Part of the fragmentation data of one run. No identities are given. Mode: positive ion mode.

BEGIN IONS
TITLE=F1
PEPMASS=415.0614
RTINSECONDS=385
186.0342 17
186.0607 11
188.0521 21
190.0455 9
190.0760 10
202.0676 40
230.0620 100
231.0667 20
248.0692 34
256.8795 10
END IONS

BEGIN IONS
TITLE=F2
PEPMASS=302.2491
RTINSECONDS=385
173.1221 13
204.1398 16
210.9725 10
220.1689 44
221.1731 15
229.0749 10
233.1131 12
246.1881 18
258.2269 11
302.2495 100
END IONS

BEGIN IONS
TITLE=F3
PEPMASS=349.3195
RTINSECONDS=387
249.1947 6
250.1795 3
257.8314 7
277.2293 5
290.2130 3
294.0642 7
310.0135 4
311.1479 5
349.3210 100
END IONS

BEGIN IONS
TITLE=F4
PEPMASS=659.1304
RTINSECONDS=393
207.0983 16
254.1430 14
285.1171 14
291.0923 23
295.9300 15
337.1044 20
338.0997 16
341.0603 100
341.2090 18
342.0696 32
END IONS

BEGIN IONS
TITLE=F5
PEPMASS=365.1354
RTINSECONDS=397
283.1542 19
308.2862 17
311.1384 70
312.1271 19
313.1129 21
329.1413 26
331.2289 25
347.1503 100
348.1762 23
363.2368 20
END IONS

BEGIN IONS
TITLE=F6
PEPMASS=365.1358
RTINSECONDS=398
173.1343 51
194.0785 78
194.1100 54
222.0263 49
284.0148 47
284.2936 81
300.1415 64
308.2896 100
311.1338 51
347.1572 74
END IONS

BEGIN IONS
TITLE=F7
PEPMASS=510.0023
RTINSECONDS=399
240.9894 15
267.1566 100
268.1615 21
268.1766 19
407.8192 14
421.0102 16
424.4824 27
429.3275 30
430.3203 14
451.4837 13
END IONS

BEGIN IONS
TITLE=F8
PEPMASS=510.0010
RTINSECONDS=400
267.1556 100
268.1575 26
336.3291 13
355.0753 15
370.8559 13
395.4796 18
424.4565 13
430.3276 13
433.9596 19
508.2609 12
END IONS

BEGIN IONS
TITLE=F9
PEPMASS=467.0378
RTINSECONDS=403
185.1097 4
186.0367 5
211.0817 5
242.9521 6
282.0366 12
300.0518 100
301.0565 29
302.0411 4
306.9108 4
371.2012 4
END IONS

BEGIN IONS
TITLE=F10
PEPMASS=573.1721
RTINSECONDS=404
224.0949 19
313.1428 23
317.9696 18
328.1606 20
381.1147 31
381.2496 25
393.2207 21
505.3809 18
525.8448 22
573.1765 100
END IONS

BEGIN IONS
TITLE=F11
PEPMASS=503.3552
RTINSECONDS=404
230.8868 4
250.0605 5
263.0895 4
280.1705 5
291.2538 7
401.2506 4
442.1324 4
454.9310 4
493.4239 4
503.3556 100
END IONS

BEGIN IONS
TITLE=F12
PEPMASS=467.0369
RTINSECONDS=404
166.9996 4
236.9251 3
242.9851 3
282.0426 5
300.0509 100
301.0543 18
302.0496 10
325.2381 3
355.0815 8
428.2075 3
END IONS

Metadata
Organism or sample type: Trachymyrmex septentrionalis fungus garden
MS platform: maXis
Material: fungus garden
Extract: dichloromethane/methanol
Method: C18 reversed phase, ESI, maXis Q-TOF
Title: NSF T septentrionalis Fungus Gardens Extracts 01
